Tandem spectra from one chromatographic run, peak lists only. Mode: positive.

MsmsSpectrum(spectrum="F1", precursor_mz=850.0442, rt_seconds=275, ms2=[(114.054, 5), (129.100, 4), (138.129, 5), (153.981, 7), (156.986, 4), (175.991, 5), (201.073, 5), (234.961, 9), (236.926, 5), (299.930, 6), (319.931, 6), (362.395, 6), (397.392, 5), (445.926, 5), (471.969, 4), (484.912, 5), (505.290, 5), (543.962, 9), (549.942, 4), (563.962, 9), (667.437, 5), (675.970, 8), (693.927, 5), (807.995, 100), (808.108, 5), (809.008, 27), (824.604, 5), (850.052, 47)])

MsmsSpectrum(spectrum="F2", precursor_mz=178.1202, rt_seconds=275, ms2=[(98.977, 7), (103.033, 7), (117.073, 9), (119.046, 14), (119.083, 7), (121.063, 9), (137.025, 10), (147.044, 9), (149.058, 6), (158.970, 5), (162.136, 4), (166.213, 11), (178.122, 100)])

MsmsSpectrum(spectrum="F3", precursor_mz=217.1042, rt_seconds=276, ms2=[(116.985, 5), (133.955, 4), (134.969, 10), (135.921, 8), (138.063, 7), (140.000, 5), (144.981, 4), (156.950, 6), (158.017, 7), (171.970, 6), (172.942, 6), (175.977, 16), (195.018, 4), (203.006, 6), (217.103, 100)])

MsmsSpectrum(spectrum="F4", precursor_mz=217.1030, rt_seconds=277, ms2=[(98.976, 17), (113.961, 5), (115.954, 8), (129.982, 9), (132.956, 5), (133.927, 11), (134.880, 7), (139.994, 8), (142.000, 7), (157.014, 6), (158.021, 6), (159.940, 4), (161.100, 8), (162.000, 6), (164.082, 7), (177.006, 9), (182.130, 11), (191.985, 8), (192.973, 8), (200.992, 6), (203.197, 10), (206.018, 7), (211.975, 7), (217.104, 100)])

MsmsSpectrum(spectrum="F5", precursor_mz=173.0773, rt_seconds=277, ms2=[(84.955, 11), (130.988, 21), (131.928, 19), (132.004, 14), (132.064, 12), (132.959, 9), (144.030, 10), (149.939, 22), (150.009, 18), (150.067, 15), (150.967, 10), (152.015, 7), (157.006, 8), (173.078, 100)])

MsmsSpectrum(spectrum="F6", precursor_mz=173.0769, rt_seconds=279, ms2=[(85.025, 6), (90.902, 6), (92.050, 9), (92.898, 7), (115.009, 8), (121.006, 6), (125.964, 7), (131.926, 22), (132.930, 5), (132.961, 9), (142.952, 5), (142.967, 6), (149.003, 7), (150.011, 4), (150.971, 8), (155.104, 6), (173.077, 100)])

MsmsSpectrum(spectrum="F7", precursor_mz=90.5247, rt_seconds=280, ms2=[(77.999, 22), (79.014, 20), (87.003, 100), (88.020, 12)])

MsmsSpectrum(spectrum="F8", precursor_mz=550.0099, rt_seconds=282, ms2=[(115.957, 66), (133.969, 32), (139.078, 12), (149.004, 29), (156.940, 15), (223.060, 13), (227.104, 13), (227.966, 14), (256.894, 14), (258.180, 12), (309.038, 15), (312.955, 12), (339.941, 13), (389.936, 13), (411.008, 13), (426.965, 12), (433.484, 16), (434.066, 15), (441.053, 15), (462.710, 14), (471.989, 15), (472.923, 16), (519.506, 23), (526.508, 18), (526.993, 100), (527.482, 17), (528.004, 20), (531.510, 25)])

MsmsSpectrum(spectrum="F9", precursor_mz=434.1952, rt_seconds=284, ms2=[(91.869, 9), (99.078, 5), (127.110, 23), (130.046, 5), (158.007, 5), (159.083, 33), (179.050, 13), (189.038, 5), (201.120, 5), (202.116, 6), (229.056, 5), (234.061, 7), (255.929, 7), (262.971, 5), (287.142, 38), (288.143, 9), (290.130, 6), (290.976, 5), (305.150, 31), (313.146, 5), (320.178, 7), (359.165, 9), (386.151, 7), (389.005, 5), (406.013, 5), (413.001, 5), (428.009, 6), (434.197, 100)])

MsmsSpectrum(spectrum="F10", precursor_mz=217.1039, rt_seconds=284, ms2=[(92.899, 7), (98.974, 6), (116.984, 15), (126.055, 6), (134.962, 5), (135.116, 8), (152.960, 6), (155.969, 5), (158.019, 9), (173.983, 18), (174.967, 5), (177.002, 8), (179.020, 7), (192.969, 3), (193.001, 9), (194.991, 6), (195.992, 9), (204.993, 9), (217.103, 100)])

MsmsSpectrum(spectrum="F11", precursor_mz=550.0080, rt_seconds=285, ms2=[(113.963, 18), (115.958, 16), (133.970, 16), (230.143, 11), (264.973, 14), (279.023, 12), (297.878, 12), (302.987, 12), (319.934, 12), (342.908, 12), (354.699, 16), (366.927, 11), (389.128, 13), (433.947, 11), (493.896, 12), (517.993, 13), (525.001, 12), (525.990, 14), (526.495, 21), (526.995, 100), (527.507, 12), (528.986, 13), (531.505, 52), (532.008, 18), (532.482, 12), (537.982, 22), (538.513, 38), (545.954, 21)])

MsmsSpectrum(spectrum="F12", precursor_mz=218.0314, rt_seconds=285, ms2=[(84.960, 26), (98.976, 57), (116.981, 22), (130.999, 20), (134.965, 20), (139.997, 27), (157.978, 35), (158.003, 32), (159.012, 66), (169.028, 62), (169.089, 28), (174.992, 93), (176.016, 20), (177.005, 68), (183.081, 26), (193.918, 24), (194.924, 28), (195.016, 100), (195.055, 13), (208.046, 43), (211.068, 24)])

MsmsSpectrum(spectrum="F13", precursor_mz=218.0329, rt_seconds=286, ms2=[(77.005, 43), (98.973, 100), (99.984, 41), (107.084, 63), (131.164, 37), (133.928, 45), (133.990, 55), (135.023, 51), (135.927, 45), (139.996, 69), (140.991, 31), (158.001, 49), (161.132, 27), (163.116, 55), (173.986, 41), (175.028, 35), (177.006, 86), (191.104, 35), (192.996, 59), (194.052, 59), (195.014, 49), (199.129, 43), (203.996, 73), (212.040, 73), (213.961, 37), (214.102, 82)])

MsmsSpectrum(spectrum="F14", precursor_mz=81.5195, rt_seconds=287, ms2=[(75.501, 15), (76.516, 12), (79.017, 100), (79.290, 6), (79.516, 25)])

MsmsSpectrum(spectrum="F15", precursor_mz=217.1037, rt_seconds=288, ms2=[(98.948, 8), (103.980, 12), (122.026, 13), (130.888, 5), (133.929, 10), (139.023, 7), (154.992, 9), (156.974, 13), (158.009, 21), (174.949, 6), (176.976, 6), (177.007, 10), (188.023, 7), (194.998, 12), (200.200, 14), (206.967, 8), (215.087, 4), (217.102, 100)])

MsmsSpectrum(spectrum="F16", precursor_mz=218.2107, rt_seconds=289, ms2=[(88.073, 8), (89.076, 6), (98.974, 10), (117.070, 4), (123.043, 4), (126.055, 5), (129.978, 3), (131.973, 4), (140.993, 5), (158.998, 6), (165.001, 4), (166.865, 5), (171.079, 3), (171.976, 5), (173.979, 5), (176.020, 3), (176.222, 3), (177.006, 10), (177.975, 3), (186.068, 5), (189.094, 3), (193.007, 4), (193.943, 7), (194.010, 5), (195.022, 10), (200.194, 8), (205.068, 5), (218.210, 100)])

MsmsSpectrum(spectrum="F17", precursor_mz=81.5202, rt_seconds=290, ms2=[(76.519, 15), (79.017, 100), (79.201, 9)])

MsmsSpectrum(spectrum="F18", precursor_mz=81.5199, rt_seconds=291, ms2=[(75.010, 22), (76.496, 17), (76.514, 35), (79.016, 100), (79.137, 20)])

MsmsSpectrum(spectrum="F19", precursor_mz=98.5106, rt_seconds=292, ms2=[(80.046, 30), (82.995, 36), (87.003, 94), (90.944, 20), (96.010, 100)])

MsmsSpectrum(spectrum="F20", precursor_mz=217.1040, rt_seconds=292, ms2=[(84.080, 6), (88.950, 8), (98.973, 4), (116.973, 9), (118.940, 16), (132.964, 7), (133.925, 16), (134.962, 9), (150.967, 7), (155.014, 10), (155.978, 11), (158.014, 5), (159.000, 11), (169.989, 6), (173.986, 6), (174.953, 7), (175.026, 8), (196.065, 8), (198.187, 8), (209.051, 8), (211.019, 10), (215.090, 8), (217.103, 100)])

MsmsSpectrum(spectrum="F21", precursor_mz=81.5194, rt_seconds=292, ms2=[(76.514, 7), (79.017, 100)])

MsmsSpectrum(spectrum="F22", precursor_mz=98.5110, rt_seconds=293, ms2=[(78.504, 9), (86.502, 4), (87.000, 20), (87.504, 20), (98.511, 100)])

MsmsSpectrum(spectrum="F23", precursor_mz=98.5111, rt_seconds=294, ms2=[(77.996, 9), (86.005, 16), (87.003, 100), (90.949, 32), (96.008, 28)])

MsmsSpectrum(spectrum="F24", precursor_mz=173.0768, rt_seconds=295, ms2=[(104.989, 7), (113.095, 7), (113.939, 11), (115.959, 7), (126.957, 3), (127.005, 6), (130.958, 7), (130.992, 11), (131.928, 26), (132.961, 14), (144.002, 9), (149.936, 15), (149.957, 14), (150.014, 35), (150.966, 4), (151.016, 7), (167.974, 18), (168.998, 7), (173.079, 100)])

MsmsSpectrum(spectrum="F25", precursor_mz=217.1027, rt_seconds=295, ms2=[(91.053, 8), (98.975, 11), (100.073, 15), (101.024, 8), (115.959, 10), (132.956, 10), (132.972, 16), (133.964, 11), (134.995, 7), (136.926, 8), (140.002, 8), (150.967, 8), (152.141, 9), (156.173, 9), (158.016, 10), (168.980, 13), (173.966, 5), (175.032, 7), (183.011, 10), (186.072, 12), (191.999, 11), (192.986, 15), (194.986, 18), (199.121, 8), (210.061, 6), (217.102, 100)])

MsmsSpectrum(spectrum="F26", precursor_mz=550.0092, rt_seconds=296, ms2=[(88.038, 9), (115.959, 19), (116.957, 8), (133.966, 12), (155.976, 9), (173.083, 10), (175.987, 9), (207.145, 11), (330.992, 11), (352.983, 12), (386.472, 10), (434.948, 13), (438.779, 9), (439.056, 16), (448.447, 12), (489.536, 9), (510.488, 9), (520.005, 9), (526.506, 49), (526.992, 100), (527.495, 18), (531.496, 30), (532.010, 12), (533.519, 10), (536.970, 11), (538.497, 9), (538.538, 13), (540.515, 12)])

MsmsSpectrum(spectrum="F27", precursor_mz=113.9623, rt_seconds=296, ms2=[(89.951, 14), (90.015, 8), (90.945, 20), (95.025, 11), (100.992, 12), (108.957, 9), (113.962, 100)])

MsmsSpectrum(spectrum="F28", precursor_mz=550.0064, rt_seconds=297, ms2=[(115.954, 18), (243.913, 15), (249.983, 16), (280.319, 16), (356.000, 15), (377.439, 16), (391.450, 14), (395.426, 15), (422.147, 15), (442.485, 18), (446.923, 14), (453.000, 15), (470.975, 14), (488.988, 15), (509.975, 21), (519.000, 16), (519.493, 14), (520.004, 20), (520.525, 22), (524.856, 14), (526.507, 62), (526.991, 100), (527.500, 52), (528.007, 26), (528.459, 19), (531.508, 30), (532.001, 24), (540.501, 19)])

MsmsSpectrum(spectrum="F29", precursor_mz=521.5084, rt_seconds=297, ms2=[(168.978, 7), (228.911, 8), (232.128, 7), (244.047, 7), (252.111, 5), (273.074, 6), (304.021, 6), (320.918, 6), (339.972, 6), (404.170, 6), (433.942, 11), (435.062, 6), (449.917, 7), (453.953, 6), (462.007, 5), (477.048, 6), (489.491, 11), (491.153, 6), (498.442, 8), (498.494, 57), (498.995, 24), (499.204, 7), (507.499, 100), (508.499, 6), (509.489, 8), (510.505, 6), (518.668, 6), (519.758, 8)])

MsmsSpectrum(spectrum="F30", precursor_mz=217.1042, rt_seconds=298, ms2=[(98.973, 21), (115.949, 9), (125.097, 9), (132.957, 12), (133.963, 8), (140.002, 8), (145.058, 9), (154.093, 11), (157.030, 8), (157.996, 8), (166.053, 6), (171.057, 8), (172.993, 9), (173.985, 6), (174.969, 9), (175.906, 9), (186.906, 9), (193.982, 8), (194.038, 9), (194.992, 7), (195.994, 11), (210.967, 10), (217.102, 100)])

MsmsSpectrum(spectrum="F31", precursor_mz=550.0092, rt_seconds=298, ms2=[(133.969, 23), (266.905, 8), (289.889, 13), (300.862, 9), (321.924, 8), (371.014, 8), (372.864, 9), (376.886, 8), (385.132, 9), (385.875, 15), (433.460, 8), (435.933, 9), (443.411, 8), (471.990, 8), (473.872, 8), (506.830, 10), (510.844, 9), (519.000, 8), (519.241, 11), (526.010, 9), (526.500, 13), (526.992, 100), (527.495, 26), (527.989, 14), (531.504, 16), (532.009, 17), (540.515, 13), (542.002, 10)])

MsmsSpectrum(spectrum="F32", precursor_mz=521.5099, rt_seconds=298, ms2=[(129.101, 6), (168.859, 7), (231.056, 10), (245.008, 6), (268.055, 6), (303.029, 6), (323.984, 9), (336.888, 7), (389.096, 7), (413.065, 11), (419.979, 6), (425.050, 7), (437.181, 9), (462.058, 6), (489.499, 8), (494.056, 10), (498.494, 100), (498.697, 6), (498.858, 11), (498.997, 8), (499.505, 9), (500.481, 10), (502.698, 7), (507.493, 73), (508.005, 18), (510.001, 13), (516.992, 7), (519.013, 7)])

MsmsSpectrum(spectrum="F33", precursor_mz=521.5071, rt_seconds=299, ms2=[(95.009, 12), (167.080, 9), (221.897, 7), (229.923, 8), (246.913, 12), (278.861, 7), (341.194, 9), (360.866, 9), (377.421, 7), (384.067, 9), (386.978, 13), (392.936, 8), (401.924, 8), (407.486, 7), (423.680, 8), (431.316, 9), (440.783, 7), (452.483, 8), (469.967, 10), (489.717, 9), (492.921, 10), (498.491, 100), (498.992, 49), (507.491, 42), (508.490, 8), (509.910, 13), (516.512, 9), (518.996, 14)])

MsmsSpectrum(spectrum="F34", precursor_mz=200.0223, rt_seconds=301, ms2=[(95.024, 13), (98.976, 100), (107.082, 10), (109.100, 9), (112.955, 6), (116.986, 42), (117.986, 6), (138.972, 10), (139.115, 13), (139.997, 15), (158.009, 7), (158.949, 6), (158.968, 8), (159.001, 15), (161.001, 16), (168.977, 9), (175.992, 7), (176.025, 16), (176.050, 10), (176.975, 10), (177.001, 37), (177.950, 14), (178.009, 7), (181.123, 8), (181.163, 9), (182.053, 9), (186.994, 7), (195.016, 19)])

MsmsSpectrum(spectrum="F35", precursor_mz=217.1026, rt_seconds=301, ms2=[(80.945, 8), (98.974, 9), (118.915, 7), (119.084, 8), (131.027, 10), (133.966, 8), (140.000, 8), (142.962, 6), (144.020, 14), (152.137, 8), (152.971, 4), (158.009, 8), (161.026, 9), (162.004, 10), (173.972, 10), (180.952, 6), (184.120, 8), (186.979, 8), (189.085, 7), (191.040, 8), (195.011, 12), (198.139, 20), (198.924, 9), (199.100, 11), (201.151, 7), (212.949, 7), (217.104, 100)])

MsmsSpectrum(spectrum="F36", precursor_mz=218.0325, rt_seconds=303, ms2=[(90.946, 42), (98.972, 52), (125.983, 29), (132.066, 52), (134.954, 44), (140.001, 33), (140.995, 42), (150.983, 50), (174.105, 56), (176.025, 100), (176.984, 38), (187.025, 46), (187.057, 50), (193.044, 71), (193.068, 33), (198.140, 42)])

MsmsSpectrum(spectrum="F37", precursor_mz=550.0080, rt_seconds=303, ms2=[(97.994, 9), (112.082, 7), (115.957, 15), (161.002, 11), (170.995, 7), (177.030, 8), (262.089, 8), (292.958, 8), (318.918, 13), (326.259, 12), (336.843, 8), (356.917, 7), (375.930, 9), (457.407, 7), (458.951, 10), (464.028, 8), (494.919, 8), (519.491, 9), (526.514, 12), (526.997, 100), (527.490, 30), (528.750, 9), (531.498, 34), (538.477, 10), (538.989, 9), (539.916, 8), (543.939, 7), (546.925, 10)])

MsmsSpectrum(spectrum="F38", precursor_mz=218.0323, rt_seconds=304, ms2=[(81.032, 28), (98.974, 54), (116.002, 25), (116.984, 85), (118.919, 37), (131.969, 34), (132.941, 42), (140.993, 46), (142.013, 23), (157.986, 37), (160.997, 48), (167.039, 34), (172.211, 25), (173.089, 38), (177.005, 100), (181.023, 45), (182.099, 52), (194.979, 43), (195.013, 42), (199.041, 29), (212.968, 49)])

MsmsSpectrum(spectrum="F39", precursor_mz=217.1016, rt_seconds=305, ms2=[(95.018, 9), (116.984, 6), (132.959, 28), (133.924, 20), (139.999, 11), (141.040, 6), (142.182, 7), (151.039, 8), (151.971, 12), (153.021, 6), (158.165, 9), (158.919, 9), (173.980, 16), (174.944, 6), (176.969, 12), (177.008, 12), (191.990, 7), (192.027, 9), (193.013, 15), (204.050, 11), (209.955, 6), (217.103, 100)])

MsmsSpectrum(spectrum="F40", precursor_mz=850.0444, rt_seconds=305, ms2=[(155.978, 4), (175.989, 4), (185.955, 6), (227.923, 4), (306.372, 5), (324.923, 3), (333.063, 4), (348.966, 3), (384.855, 4), (416.870, 5), (416.953, 5), (442.003, 4), (451.966, 6), (467.844, 4), (535.568, 3), (563.954, 3), (563.988, 6), (581.322, 4), (583.962, 5), (671.733, 4), (675.978, 25), (807.909, 13), (808.000, 100), (808.120, 4), (809.002, 18), (809.993, 6), (847.445, 4), (850.042, 50)])

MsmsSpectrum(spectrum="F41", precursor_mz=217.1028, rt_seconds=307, ms2=[(98.977, 11), (115.050, 4), (116.983, 7), (128.983, 9), (133.958, 7), (140.033, 9), (145.952, 6), (147.977, 5), (151.935, 6), (158.009, 5), (158.995, 4), (173.979, 5), (174.954, 5), (174.986, 3), (177.003, 6), (185.197, 6), (188.046, 4), (191.997, 6), (210.019, 5), (210.951, 3), (210.985, 10), (212.994, 5), (217.103, 100)])

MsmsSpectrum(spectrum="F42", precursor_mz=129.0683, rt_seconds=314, ms2=[(86.956, 4), (100.071, 6), (110.973, 7), (111.082, 6), (124.920, 3), (125.942, 3), (126.151, 4), (129.068, 100)])

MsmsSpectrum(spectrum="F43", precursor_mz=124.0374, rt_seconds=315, ms2=[(80.048, 1), (83.059, 2), (84.958, 2), (99.949, 1), (102.971, 2), (112.005, 2), (113.963, 10), (115.942, 2), (119.019, 1), (124.038, 100)])

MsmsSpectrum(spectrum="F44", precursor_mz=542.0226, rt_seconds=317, ms2=[(150.967, 6), (227.954, 5), (229.924, 7), (321.926, 8), (361.000, 6), (373.093, 5), (385.989, 5), (386.473, 8), (395.482, 17), (401.230, 5), (404.486, 5), (407.896, 7), (429.084, 5), (442.478, 5), (451.490, 5), (489.501, 6), (498.494, 100), (498.696, 5), (498.994, 30), (501.013, 7), (507.442, 6), (507.495, 43), (508.009, 15), (510.005, 13), (510.546, 5), (513.835, 5), (518.845, 5), (519.005, 21)])

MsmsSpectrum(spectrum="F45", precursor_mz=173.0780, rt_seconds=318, ms2=[(104.992, 5), (128.985, 4), (131.932, 8), (133.924, 6), (141.068, 11), (149.931, 4), (155.138, 4), (167.001, 6), (173.077, 100)])

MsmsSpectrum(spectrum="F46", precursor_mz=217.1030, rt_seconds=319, ms2=[(77.036, 8), (98.969, 5), (109.039, 9), (115.967, 8), (121.068, 8), (129.059, 7), (133.926, 6), (134.964, 6), (140.006, 6), (145.938, 4), (156.980, 7), (158.007, 6), (165.120, 14), (165.957, 5), (173.978, 6), (174.947, 10), (174.979, 7), (175.068, 6), (191.996, 6), (193.000, 5), (195.044, 6), (195.065, 10), (199.129, 6), (217.102, 100)])

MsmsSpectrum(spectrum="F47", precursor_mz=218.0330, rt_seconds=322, ms2=[(95.017, 55), (134.997, 69), (141.968, 38), (142.993, 62), (157.087, 76), (158.991, 100), (176.976, 74), (177.006, 50), (182.972, 33), (189.013, 31), (195.009, 60), (197.006, 67), (202.939, 62), (212.970, 83), (214.747, 43)])

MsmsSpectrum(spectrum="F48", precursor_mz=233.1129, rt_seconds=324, ms2=[(116.067, 8), (117.992, 7), (167.953, 7), (168.944, 9), (185.151, 6), (189.015, 8), (189.919, 10), (190.938, 6), (191.019, 3), (191.960, 6), (192.951, 9), (193.976, 5), (197.045, 5), (202.096, 7), (233.113, 100)])

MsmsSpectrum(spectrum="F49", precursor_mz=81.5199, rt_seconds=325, ms2=[(76.515, 65), (79.015, 100)])

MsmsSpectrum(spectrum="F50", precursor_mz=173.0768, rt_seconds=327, ms2=[(84.076, 4), (89.016, 9), (115.960, 7), (117.028, 10), (121.006, 6), (131.928, 20), (137.000, 6), (140.034, 9), (140.998, 5), (145.098, 7), (149.940, 11), (150.013, 9), (150.938, 8), (150.956, 5), (155.970, 3), (164.980, 7), (167.008, 7), (173.077, 100)])

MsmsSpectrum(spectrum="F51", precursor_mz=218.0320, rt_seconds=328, ms2=[(116.985, 47), (128.990, 64), (131.051, 55), (136.885, 34), (140.986, 100), (152.895, 43), (158.004, 43), (159.003, 72), (187.071, 36), (194.003, 60), (194.993, 64), (195.022, 36), (195.063, 45), (207.075, 66), (213.037, 49)])

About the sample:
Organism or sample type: Mus musculus
MS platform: Bruker impact HD (Q-TOF)
Time: embryonic day 15.5
Dataset: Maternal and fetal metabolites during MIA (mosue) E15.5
